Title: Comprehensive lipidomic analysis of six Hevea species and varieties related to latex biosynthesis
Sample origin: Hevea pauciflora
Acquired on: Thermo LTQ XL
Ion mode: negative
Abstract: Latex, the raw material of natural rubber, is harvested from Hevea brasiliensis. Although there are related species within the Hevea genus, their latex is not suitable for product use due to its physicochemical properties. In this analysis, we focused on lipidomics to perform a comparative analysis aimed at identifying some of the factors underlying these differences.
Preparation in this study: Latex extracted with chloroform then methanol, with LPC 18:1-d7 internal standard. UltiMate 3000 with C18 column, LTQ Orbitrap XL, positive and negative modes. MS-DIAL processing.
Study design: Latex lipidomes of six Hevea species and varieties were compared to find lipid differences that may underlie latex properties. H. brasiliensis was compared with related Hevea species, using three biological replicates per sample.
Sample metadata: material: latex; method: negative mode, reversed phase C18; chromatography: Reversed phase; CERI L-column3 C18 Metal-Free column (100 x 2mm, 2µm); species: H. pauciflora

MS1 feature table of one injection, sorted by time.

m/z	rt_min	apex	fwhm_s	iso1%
1059.8	25.18	4.1e4	16	70
1127.8	25.18	3.7e3	16	-
713.2	25.32	2.3e4	664	-
641.1	25.32	5.7e3	201	-
250.1	25.32	2.1e3	29	-
1255.9	25.39	2.5e4	20	79
1272.9	25.39	6.2e3	16	65
915.7	25.46	3.8e4	16	72
1089.8	25.46	2.1e4	21	78
1106.8	25.46	5.9e3	20	-
1229.9	25.53	1.1e4	25	77
1079.8	25.53	7.1e3	12	-
1035.8	25.66	1.0e4	16	-
1078.3	25.73	2.2e3	53	-
531.0	25.73	2.1e3	58	-
1061.8	25.80	2.0e4	21	71
1080.8	25.80	5.2e3	29	-
715.2	25.87	3.4e3	169	-
881.2	25.94	1.0e4	140	-
1258.9	25.94	8.5e3	29	42
594.2	25.94	5.8e3	188	-
250.2	25.94	2.4e3	37	-
1091.8	26.08	2.7e4	17	80
1108.8	26.08	7.9e3	21	-
1082.8	26.08	7.1e3	21	45
1081.8	26.08	4.5e3	29	-
1126.9	26.15	4.6e3	25	-
226.9	26.15	2.2e3	29	-
1257.9	26.22	1.2e4	33	-
883.2	26.29	3.3e3	29	-
638.2	26.29	3.1e3	42	-
250.2	26.36	2.5e3	33	-
503.1	26.36	2.5e3	33	-
1093.8	26.63	3.1e4	19	73
1129.3	26.63	7.6e3	65	-
1110.8	26.70	7.8e3	15	71
1083.8	26.70	6.7e3	15	99
295.0	26.70	2.6e3	164	-
481.0	26.70	1.9e3	32	-
637.1	26.77	6.3e3	259	-
1262.7	26.77	2.2e3	48	-
1154.9	26.82	8.2e3	15	88
249.1	26.89	1.5e4	267	-
1317.0	26.89	7.2e3	12	-
686.2	26.95	2.6e3	81	-
789.2	27.02	3.1e4	433	-
1136.9	27.02	6.9e3	17	-
261.9	27.02	3.2e3	94	-
1095.9	27.09	1.7e4	25	61
250.2	27.16	2.7e3	106	-
1318.0	27.30	1.1e4	17	120
219.8	27.37	3.3e3	144	-
1294.0	27.57	6.3e3	17	89
1320.0	27.64	1.7e4	25	86
1516.1	27.78	3.2e3	21	-
790.2	27.92	1.8e4	318	-
1322.0	27.92	1.3e4	21	83
1296.0	27.92	7.6e3	25	-
517.1	27.99	5.1e3	317	-
806.2	28.06	1.1e4	234	-
1518.1	28.06	6.0e3	25	-
1077.3	28.13	5.5e3	253	-
221.9	28.13	2.5e3	103	-
1262.7	28.13	2.5e3	169	-
789.2	28.20	3.1e4	253	-
1324.0	28.20	9.0e3	17	-
1122.3	28.20	2.9e3	249	-
485.3	28.26	1.1e4	160	-
807.2	28.26	3.3e3	135	-
219.8	28.26	3.0e3	91	-
250.2	28.33	2.3e3	62	-
310.2	28.33	1.5e3	41	-
249.1	28.54	1.4e4	21	-
263.9	28.54	3.3e3	140	-
805.2	28.68	1.7e4	288	-
1093.3	28.68	3.5e3	33	-
944.2	28.74	2.8e3	37	-
791.2	28.81	5.2e3	177	-
926.2	28.81	5.0e3	70	-
697.2	28.81	2.4e3	29	-
594.2	28.95	7.2e3	269	-
852.2	28.95	2.2e3	25	-
881.2	29.02	1.8e4	269	-
249.1	29.02	1.3e4	25	-
1001.3	29.02	8.3e3	120	-
425.1	29.02	5.5e3	139	-
807.2	29.02	3.2e3	33	-
325.2	29.02	1.9e3	37	-
1129.3	29.09	7.9e3	265	-
685.2	29.09	5.2e3	308	-
486.3	29.09	3.8e3	164	-
593.2	29.16	1.5e4	201	-
261.9	29.16	5.2e3	124	-
713.2	29.23	3.1e4	283	-
805.2	29.23	1.7e4	119	-
715.2	29.30	4.9e3	135	-
406.0	29.30	2.6e3	45	-
1146.0	29.36	2.8e3	181	-
249.1	29.43	1.5e4	66	20
502.1	29.43	4.0e3	169	-
